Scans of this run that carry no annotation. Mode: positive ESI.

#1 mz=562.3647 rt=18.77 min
LARGE, 20-100%:
562.3656
MEDIUM, 5-20%:
174.0738; 294.9513; 299.2431; 323.8765; 411.3074; 440.2578; 468.4291; 523.8104; 533.8157; 546.6998; 552.3781; 559.3772; 559.5726; 559.8658; 560.3785
SMALL, 0-5%:
151.0336; 199.0941; 339.3191; 381.3023; 439.2644; 560.1323

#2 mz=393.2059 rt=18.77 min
LARGE, 20-100%:
393.2053
MEDIUM, 5-20%:
133.0843; 215.0385; 244.9200; 264.9954; 281.2130; 298.8714; 324.2097; 347.2629; 349.9940; 378.9274; 386.7394; 390.3056; 391.2826; 391.3233
SMALL, 0-5%:
251.1989; 254.9860; 296.1798; 391.2532

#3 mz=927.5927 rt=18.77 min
LARGE, 20-100%:
927.6032
MEDIUM, 5-20%:
100.0884; 159.1131; 235.1147; 239.9523; 281.0494; 300.9671; 355.2639; 414.3000; 441.2918; 447.1040; 499.3734; 505.3224; 564.4670; 567.1360; 766.5368; 895.8960; 923.7758; 923.9092; 924.0267; 924.8109; 925.5495

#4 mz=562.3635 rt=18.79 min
LARGE, 20-100%:
562.3666
MEDIUM, 5-20%:
109.1000; 303.1362; 321.2671; 489.3086; 546.0270; 559.4042; 559.4793; 559.5179; 560.3778
SMALL, 0-5%:
117.9566; 129.9890; 168.1741; 193.8937; 198.1348; 299.2558; 411.3157; 423.8016; 461.3228; 480.2504; 551.4993; 559.8434

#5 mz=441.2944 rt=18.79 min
LARGE, 20-100%:
441.2980
MEDIUM, 5-20%:
107.0886; 140.0855; 156.0799; 158.9592; 259.7630; 265.9522; 267.1220; 271.1120; 304.9756; 333.3766; 345.1628; 420.0077; 422.3487; 438.2560; 438.8017; 439.2356; 439.3680
SMALL, 0-5%:
163.0692; 276.0998; 397.2969; 415.0460

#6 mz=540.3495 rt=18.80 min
LARGE, 20-100%:
540.3540
MEDIUM, 5-20%:
149.1342; 155.0422; 173.0800; 177.1042; 182.0572; 195.1012; 243.1541; 254.1509; 297.1192; 299.2555; 305.1738; 315.1567; 400.3336; 402.0918; 404.9225; 442.2971; 479.2477; 496.6711; 529.8777; 537.4301; 537.6766

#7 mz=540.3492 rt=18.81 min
LARGE, 20-100%:
540.3557
MEDIUM, 5-20%:
151.0435; 158.0855; 197.9752; 236.9435; 241.0976; 265.9619; 278.2172; 291.2034; 300.2668; 398.3330; 441.2918; 442.2918; 448.8357; 459.3073; 492.8946; 504.8038; 529.8743; 537.4329; 537.4942; 537.8668; 538.4248

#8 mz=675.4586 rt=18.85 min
LARGE, 20-100%:
675.4641
MEDIUM, 5-20%:
146.1092; 158.9578; 217.1086; 251.0670; 311.2964; 349.2355; 381.3109; 401.9168; 401.9448; 481.2467; 543.5038; 561.7465; 563.4507; 570.9973; 604.1588; 633.5482; 657.6673; 663.4716; 671.5554; 672.5377; 673.5474

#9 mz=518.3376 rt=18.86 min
LARGE, 20-100%:
515.3434; 515.4410; 516.3591; 518.3428
MEDIUM, 5-20%:
200.8595; 211.9999; 223.0633; 226.9595; 227.9621; 301.2099; 320.6902; 355.2651; 406.7516; 419.4583; 459.3127; 477.3138; 496.7745; 497.4756; 511.0133; 515.4893; 515.8616; 516.4355

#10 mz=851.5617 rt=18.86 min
LARGE, 20-100%:
851.5653
MEDIUM, 5-20%:
221.9825; 226.9505; 311.9359; 323.1544; 364.2841; 382.2097; 435.3450; 455.3170; 474.2773; 495.3249; 562.6107; 569.3346; 588.5622; 607.3633; 739.6495; 785.7684; 788.4990; 833.7703; 847.5867; 849.5820; 849.7097

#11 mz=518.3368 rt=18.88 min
LARGE, 20-100%:
518.3445
MEDIUM, 5-20%:
395.7280; 515.3486; 515.4354; 516.2634; 516.4047; 516.4478
SMALL, 0-5%:
177.1131; 185.0589; 266.9598; 271.9849; 281.0500; 354.3162; 474.5715; 478.3331; 497.3863; 507.3502; 507.8501; 513.9506; 514.9211; 515.8705; 516.3478

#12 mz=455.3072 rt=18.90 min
LARGE, 20-100%:
455.3087
MEDIUM, 5-20%:
238.2294; 443.3883
SMALL, 0-5%:
149.1296; 173.0699; 181.0813; 251.9379; 316.1616; 317.9229; 329.2075; 346.1515; 347.3597; 352.1690; 371.1549; 397.6746; 419.9636; 428.2310; 431.3009; 452.2856; 452.7945; 453.2327; 453.4087

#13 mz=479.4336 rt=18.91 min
LARGE, 20-100%:
461.4246; 479.4401
MEDIUM, 5-20%:
117.0722; 169.0583; 217.1104; 217.1925; 227.0943; 227.1662; 228.2325; 255.9410; 260.2642; 321.3246; 322.3288; 334.1955; 421.3477; 442.2825; 449.3511; 451.3617; 462.4402; 463.4249; 477.3079; 477.4366

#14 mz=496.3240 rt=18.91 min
LARGE, 20-100%:
455.3150; 496.3280
MEDIUM, 5-20%:
133.0846; 184.8857; 186.0730; 197.0776; 224.1435; 241.1166; 274.1821; 285.1626; 293.1806; 335.3171; 380.3477; 455.1373; 456.3064; 457.3105; 460.2385; 485.8375; 487.4577; 494.5765
SMALL, 0-5%:
393.2140; 494.4743

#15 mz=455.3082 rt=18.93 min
LARGE, 20-100%:
455.3143
MEDIUM, 5-20%:
226.9534; 370.3492; 384.2162; 399.2442; 451.8738; 452.2954
SMALL, 0-5%:
171.0024; 255.2443; 279.0950; 315.2034; 384.3723; 394.0000; 398.2863; 400.1117; 413.2598; 437.4239; 438.4360; 439.4152; 452.8093; 453.2313; 453.3389

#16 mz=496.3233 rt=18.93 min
LARGE, 20-100%:
455.3102; 496.3273
MEDIUM, 5-20%:
101.0688; 164.9099; 177.1073; 188.0958; 198.1213; 199.1312; 226.9594; 319.9991; 325.7895; 344.2398; 384.2942; 423.3807; 444.8440; 456.4506; 476.5816; 485.3414; 485.8466; 493.3643; 493.8552; 494.5648

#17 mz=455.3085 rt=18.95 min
LARGE, 20-100%:
455.3094
MEDIUM, 5-20%:
329.1893; 377.7126; 381.9758; 452.2930; 452.4828; 452.8062; 453.2622
SMALL, 0-5%:
146.0635; 147.0200; 175.0208; 185.1320; 282.9719; 284.2893; 304.0279; 323.1325; 329.1424; 356.9060; 371.1575; 374.3547; 413.2036; 453.3503

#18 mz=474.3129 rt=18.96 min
LARGE, 20-100%:
474.3145
MEDIUM, 5-20%:
149.0251; 158.9654; 172.1102; 256.1543; 351.2022; 357.3385; 360.2453; 404.3306; 406.9964; 410.6990; 426.5068; 441.2532; 447.3323; 461.4048; 463.3130; 471.2969; 471.3449; 471.4331; 472.2459; 472.2838; 472.3370

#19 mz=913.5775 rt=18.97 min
LARGE, 20-100%:
455.3098; 911.5840; 913.5861
MEDIUM, 5-20%:
309.1231; 339.2870; 365.1162; 373.2197; 385.2349; 456.3205; 457.4843; 469.2819; 469.3354; 481.3663; 620.4213; 621.4363; 657.3506; 659.3634; 665.4574; 672.3450; 903.6538; 909.5966; 911.8038

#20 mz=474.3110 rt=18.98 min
LARGE, 20-100%:
474.3173
MEDIUM, 5-20%:
90.0491; 165.0836; 166.0851; 173.0751; 223.9022; 265.1711; 279.1614; 293.1807; 339.2906; 347.1595; 362.8796; 373.1928; 433.0056; 442.1989; 459.2655; 464.3168; 466.0211; 469.0681; 471.3239; 472.2721; 472.3444

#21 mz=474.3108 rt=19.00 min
LARGE, 20-100%:
474.3132
MEDIUM, 5-20%:
71.9661; 173.0832; 218.9770; 234.1553; 254.1422; 294.9695; 301.1099; 327.1743; 351.1953; 363.1758; 377.2917; 408.0941; 442.2413; 442.7479; 455.2993; 457.2933; 463.3213; 471.2049; 471.3484; 472.3228; 472.3718

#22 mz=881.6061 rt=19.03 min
LARGE, 20-100%:
217.1066; 881.6130
MEDIUM, 5-20%:
249.9366; 285.1796; 441.3039; 450.2759; 451.2225; 453.1689; 455.3071; 463.3354; 469.3011; 513.3601; 546.8085; 549.3107; 639.6001; 657.1251; 777.3993; 795.5343; 816.4811; 879.5138; 879.6024; 879.6968

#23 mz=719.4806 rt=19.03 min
LARGE, 20-100%:
719.4902
MEDIUM, 5-20%:
118.9686; 249.1220; 280.0701; 283.1095; 300.2089; 301.1423; 302.1397; 331.2151; 391.2866; 422.2307; 433.8553; 457.2291; 502.4556; 575.4971; 634.4058; 659.3925; 686.6964; 702.1585; 712.0186; 716.4336; 717.5582

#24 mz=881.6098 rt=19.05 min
LARGE, 20-100%:
881.6123
MEDIUM, 5-20%:
130.9918; 146.1140; 195.1014; 207.0443; 216.9490; 217.1033; 225.0531; 229.0841; 313.2871; 423.2451; 427.3333; 448.3557; 455.3125; 479.8324; 515.4405; 524.3764; 580.4626; 701.7621; 866.7543; 879.3533; 879.7134

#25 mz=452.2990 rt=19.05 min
LARGE, 20-100%:
181.1214; 219.2063; 339.9102; 359.0298; 397.3767; 441.3145; 450.3777; 450.4316; 452.2986
MEDIUM, 5-20%:
173.0776; 229.7865; 287.0208; 371.1620; 383.2444; 430.2637; 435.1285; 435.3765; 438.8565; 449.2164; 449.2834; 449.3748; 450.2584

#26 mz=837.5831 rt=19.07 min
LARGE, 20-100%:
837.5845
MEDIUM, 5-20%:
159.1282; 173.0754; 193.0713; 265.2190; 294.9411; 423.2157; 455.3145; 481.3718; 620.4396; 691.4802; 719.5087; 753.6844; 758.2649; 765.4672; 781.5035; 797.7903; 834.2332; 834.5191; 834.8196; 835.5444; 835.9415

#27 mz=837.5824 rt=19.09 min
LARGE, 20-100%:
837.5854
MEDIUM, 5-20%:
173.0800; 262.7064; 311.1834; 325.2247; 370.1604; 452.7952; 833.7585; 835.7725
SMALL, 0-5%:
215.0822; 379.2684; 396.1509; 404.2777; 419.2165; 423.2566; 456.2822; 601.4258; 687.3464; 715.4408; 730.9254; 769.6194; 821.5278

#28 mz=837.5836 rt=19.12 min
LARGE, 20-100%:
837.5906
MEDIUM, 5-20%:
173.0763; 175.0998; 215.1411; 407.3057; 422.2630; 455.3078; 691.6544
SMALL, 0-5%:
181.0438; 265.9559; 315.1607; 369.2350; 377.0707; 397.0793; 397.2102; 404.3065; 421.3065; 457.0031; 688.4127; 755.8458; 833.6360; 834.7427

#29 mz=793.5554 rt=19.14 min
LARGE, 20-100%:
793.5619
MEDIUM, 5-20%:
158.9630; 280.9769; 317.2173; 379.2618; 398.7552; 424.2617; 448.9254; 455.3094; 540.4322; 558.5202; 620.4312; 728.6263; 748.7006; 790.1317; 791.6299; 791.7220
SMALL, 0-5%:
115.1164; 317.2421; 510.4465; 781.5558; 789.7513

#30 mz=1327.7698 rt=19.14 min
LARGE, 20-100%:
1327.7731
MEDIUM, 5-20%:
173.0831; 231.0648; 243.9375; 279.1150; 289.1664; 471.3424; 523.2974; 527.1884; 579.9073; 584.2531; 587.8042; 654.9737; 688.2985; 705.5168; 723.5420; 790.5234; 870.3942; 927.5941; 949.5946; 1150.4165; 1325.1528

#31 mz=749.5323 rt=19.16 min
LARGE, 20-100%:
749.5367
MEDIUM, 5-20%:
53.9894; 275.1782; 291.1256; 321.1925; 331.1313; 351.2804; 360.7667; 362.9400; 395.2766; 414.2359; 435.2780; 441.2870; 455.3165; 489.9698; 541.1490; 575.1568; 624.5773; 692.3505; 746.4901; 747.1157; 747.5556

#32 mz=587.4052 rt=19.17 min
LARGE, 20-100%:
173.0784; 587.4113
MEDIUM, 5-20%:
214.9221; 219.1710; 225.1666; 265.9590; 304.1424; 328.3123; 414.7951; 432.0698; 437.2281; 449.7602; 455.3073; 457.3519; 543.4619; 548.8995; 569.4715; 583.8964; 584.8697; 585.3931; 585.4508; 585.5397

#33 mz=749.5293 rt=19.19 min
LARGE, 20-100%:
749.5370
MEDIUM, 5-20%:
249.1659; 377.3300; 433.3455; 455.2959; 746.6473; 747.5219
SMALL, 0-5%:
217.1026; 295.1451; 341.2072; 401.2909; 413.3028; 421.4335; 455.2393; 481.2683; 587.5532; 600.4517; 601.4958; 613.4262; 620.1389; 698.6448; 745.9689

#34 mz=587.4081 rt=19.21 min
LARGE, 20-100%:
587.4128
MEDIUM, 5-20%:
210.9206; 231.1772; 232.0708; 249.9430; 298.1747; 337.1317; 371.1616; 374.1362; 416.2407; 419.2348; 428.7511; 453.8992; 468.3236; 471.8320; 493.4226; 499.3693; 500.2904; 516.1969; 536.1201; 566.8259; 585.4522

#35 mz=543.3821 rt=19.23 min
LARGE, 20-100%:
543.3848
MEDIUM, 5-20%:
120.0869; 146.1189; 151.1512; 217.1013; 255.9311; 262.7551; 338.9090; 355.4032; 395.0667; 421.1223; 441.2852; 442.3112; 443.3290; 478.7732; 511.6064; 516.2991; 524.8137; 540.3450; 540.8398; 540.9912; 541.4321

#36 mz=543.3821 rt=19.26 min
LARGE, 20-100%:
543.3882
SMALL, 0-5%:
95.0849; 146.1163; 151.1391; 155.0647; 203.0031; 224.2684; 226.9441; 257.0118; 321.9706; 330.7076; 340.7657; 373.9349; 377.1053; 441.3013; 443.9581; 456.3222; 472.2933; 477.0330; 487.3694; 494.3721; 527.4511

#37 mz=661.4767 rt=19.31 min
LARGE, 20-100%:
661.4858
MEDIUM, 5-20%:
95.0871; 130.1619; 173.0768; 186.1247; 283.2614; 302.8911; 320.7117; 369.2318; 405.2041; 471.2955; 516.3275; 586.5071; 597.0137; 598.9265; 641.5170; 641.8878; 657.8042; 659.5308
SMALL, 0-5%:
227.2565; 485.3381; 627.4868

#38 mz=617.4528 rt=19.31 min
LARGE, 20-100%:
617.4580
MEDIUM, 5-20%:
103.0535; 122.0978; 137.9995; 173.0818; 186.1655; 216.0854; 217.1067; 263.2431; 265.9790; 282.9556; 470.2548; 481.3391; 488.7379; 533.2108; 577.4800; 585.1053; 614.3883; 614.4307; 614.8719; 615.4625; 615.5742

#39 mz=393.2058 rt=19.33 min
LARGE, 20-100%:
393.2107
MEDIUM, 5-20%:
149.0175; 227.0757; 245.0385; 265.1315; 349.1678; 360.9438; 363.3718; 378.1336; 390.3372; 391.1885
SMALL, 0-5%:
71.8831; 104.9714; 129.9912; 230.1876; 270.8564; 332.3380; 350.2957; 351.1455; 390.2388

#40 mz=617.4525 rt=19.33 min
LARGE, 20-100%:
617.4560
MEDIUM, 5-20%:
173.0786; 217.1030; 307.1762; 515.3990; 531.3905; 615.5508
SMALL, 0-5%:
186.1214; 203.1020; 208.0705; 235.1606; 348.0344; 365.3055; 474.3061; 531.3538; 536.4080; 556.8218; 614.3915; 614.4962; 614.5450; 615.4612; 615.7684

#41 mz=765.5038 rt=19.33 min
LARGE, 20-100%:
523.2899; 765.5087
MEDIUM, 5-20%:
159.0303; 176.9877; 291.2134; 300.2735; 313.2479; 375.2209; 455.3167; 496.3338; 497.2701; 511.2955; 518.3765; 524.2877; 591.5016; 644.4397; 704.3944; 715.6379; 724.7450; 761.4911; 763.4924; 763.5305

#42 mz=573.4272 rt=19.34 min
LARGE, 20-100%:
573.4251
MEDIUM, 5-20%:
135.9723; 151.1462; 193.1183; 316.2883; 319.1478; 334.2384; 351.1418; 352.2504; 421.2362; 439.1393; 441.2847; 461.4338; 486.2664; 499.4160; 526.9265; 529.9233; 537.4227; 545.0862; 571.2055; 571.2959; 571.4424

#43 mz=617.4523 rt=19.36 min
LARGE, 20-100%:
617.4551
MEDIUM, 5-20%:
203.1418; 217.1129; 226.9528; 227.0338; 329.2393; 334.2348; 338.2934; 373.3458; 383.9031; 397.1778; 401.1025; 520.4860; 531.3172; 573.4817; 577.3107; 596.4041; 601.5383; 614.7317; 615.0870; 615.3455; 615.5212

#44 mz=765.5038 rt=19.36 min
LARGE, 20-100%:
765.5133
MEDIUM, 5-20%:
145.0571; 160.9815; 161.1179; 177.1625; 352.1459; 360.2371; 362.9432; 406.0807; 481.3064; 495.2968; 497.2704; 511.2881; 572.3526; 589.4670; 594.1411; 714.2011; 724.6755; 729.0112; 751.7023; 762.5461; 763.5173

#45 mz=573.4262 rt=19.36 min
LARGE, 20-100%:
573.4325
MEDIUM, 5-20%:
95.0848; 124.0072; 173.0748; 265.9619; 334.2430; 352.2565; 474.7831; 540.3382; 570.0692; 571.2579; 571.4335
SMALL, 0-5%:
109.0937; 119.1246; 133.0889; 232.1547; 389.2408; 426.4444; 470.1410; 515.4804; 567.9944; 571.3388

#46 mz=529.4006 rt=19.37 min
LARGE, 20-100%:
529.4038
MEDIUM, 5-20%:
100.0785; 119.0855; 129.9799; 147.9770; 157.1021; 171.1164; 199.0492; 208.1222; 240.9276; 315.1389; 331.0331; 337.2253; 355.2415; 357.1460; 378.3427; 430.7917; 436.3091; 512.4377; 526.8320; 527.4365; 527.5206

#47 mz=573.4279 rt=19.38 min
LARGE, 20-100%:
573.4334
MEDIUM, 5-20%:
222.0862; 226.9574; 348.9902; 422.1978; 422.2449; 431.2431; 463.1767; 525.3663; 570.2986; 571.4430; 571.4935
SMALL, 0-5%:
123.1137; 140.1093; 262.0751; 400.7965; 413.2645; 433.2749; 465.3725; 515.2195; 566.9194; 570.3652

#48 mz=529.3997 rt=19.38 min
LARGE, 20-100%:
529.4027
MEDIUM, 5-20%:
105.0736; 106.0757; 123.0916; 133.1030; 144.0857; 145.0964; 173.1327; 184.1341; 197.1307; 245.0858; 249.7631; 298.1843; 355.2461; 397.3215; 398.0359; 436.3091; 456.4121; 468.4217; 480.2993; 492.0166; 527.4037

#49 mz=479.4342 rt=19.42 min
LARGE, 20-100%:
461.4269; 479.4402
MEDIUM, 5-20%:
125.8878; 129.9873; 160.8383; 183.0988; 265.9696; 278.7531; 321.3231; 322.3271; 346.9155; 372.1677; 380.0148; 421.3592; 422.3608; 423.3745; 441.2984; 442.3003; 462.4356; 477.3108; 477.3583; 477.4157

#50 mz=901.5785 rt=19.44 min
LARGE, 20-100%:
901.5881
MEDIUM, 5-20%:
645.3455; 646.3511
SMALL, 0-5%:
124.8338; 173.0704; 347.0861; 405.1276; 406.1431; 455.3073; 456.2945; 470.2887; 585.4051; 619.2241; 631.3213; 647.3655; 659.3637; 660.3600; 739.5376; 897.8135; 899.6584; 899.7766; 899.8203

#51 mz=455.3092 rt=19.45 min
LARGE, 20-100%:
173.0717; 207.1024; 298.2953; 307.2233; 310.0241; 316.1556; 317.1863; 330.9878; 337.8049; 337.9586; 348.1441; 375.7862; 384.8339; 387.1724; 410.2086; 436.7302; 437.3502; 448.7495; 452.4380; 452.8106; 453.2003; 453.2893

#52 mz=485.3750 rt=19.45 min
LARGE, 20-100%:
126.1091; 235.1497; 236.9876; 318.2151; 323.1266; 329.1797; 341.1016; 399.2175; 420.9772; 441.2967; 442.3113; 445.8912; 447.3550; 469.3542; 476.0443; 478.5098; 481.2654; 482.2844; 482.3751; 482.7730; 483.3045; 483.3811

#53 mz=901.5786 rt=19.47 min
LARGE, 20-100%:
901.5877
MEDIUM, 5-20%:
645.3469
SMALL, 0-5%:
111.0382; 145.0456; 405.1454; 441.2958; 469.2909; 481.3700; 589.3018; 632.3256; 645.9034; 646.3439; 647.3588; 659.3591; 660.3743; 729.6645; 844.2869; 891.2946; 897.6035; 898.5792; 898.7880; 899.6553

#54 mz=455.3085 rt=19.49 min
LARGE, 20-100%:
455.3146
MEDIUM, 5-20%:
148.0331; 314.0489; 359.0528; 395.2256; 398.3022; 401.1235; 406.9847; 411.0463; 417.0484; 452.8050; 453.3558
SMALL, 0-5%:
174.1452; 331.1752; 413.2728; 453.0761

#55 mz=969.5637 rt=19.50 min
LARGE, 20-100%:
901.5820; 902.5875
MEDIUM, 5-20%:
309.1652; 421.1249; 645.3390; 903.5930; 923.5626
SMALL, 0-5%:
263.2430; 290.1656; 515.4504; 659.3597; 660.1234; 858.4329; 902.4268; 904.6005; 939.5894

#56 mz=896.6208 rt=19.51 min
LARGE, 20-100%:
645.3434; 659.3575
MEDIUM, 5-20%:
150.1279; 217.1085; 299.2560; 301.7005; 313.2715; 347.1002; 365.1031; 403.2430; 405.1329; 441.3106; 455.3106; 463.1512; 463.3439; 537.4872; 543.6573; 603.8217; 646.3391; 660.3643; 757.5766; 896.6290

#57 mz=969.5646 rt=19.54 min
LARGE, 20-100%:
901.5883; 902.5907
MEDIUM, 5-20%:
309.1301; 475.4142; 903.5925; 904.5980; 969.5721
SMALL, 0-5%:
217.0979; 507.3716; 645.3621; 659.3556; 660.3615; 833.9208; 923.5143; 923.5811

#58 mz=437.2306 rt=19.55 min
LARGE, 20-100%:
437.2336
MEDIUM, 5-20%:
149.0400; 151.1444; 155.9711; 197.2290; 203.1001; 217.1087; 228.2540; 243.1737; 339.3463; 357.3357; 395.2896; 421.3637; 435.3041; 435.3622

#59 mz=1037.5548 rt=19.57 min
LARGE, 20-100%:
901.5870; 902.5848
MEDIUM, 5-20%:
127.1142; 162.1102; 170.8435; 217.0957; 218.1146; 300.2570; 357.1920; 375.2758; 378.3164; 396.0054; 522.3641; 537.4923; 589.5375; 621.3983; 645.3134; 671.5092; 687.4472; 844.7482; 903.5882; 979.8856

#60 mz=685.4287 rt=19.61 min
LARGE, 20-100%:
685.4332
SMALL, 0-5%:
157.1259; 207.1556; 222.1537; 230.0697; 288.1880; 373.3724; 400.2914; 433.3317; 442.8214; 594.1795; 610.3569; 620.4294; 624.5660; 640.0611; 655.3587; 669.9197; 671.0587; 675.2663; 682.4758; 682.6183; 683.6245

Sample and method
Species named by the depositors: Microbial and fungal isolates from lichen
Instrument: maXis
Sample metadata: material: agar culture extract
Dataset: Lichen isolates
Repository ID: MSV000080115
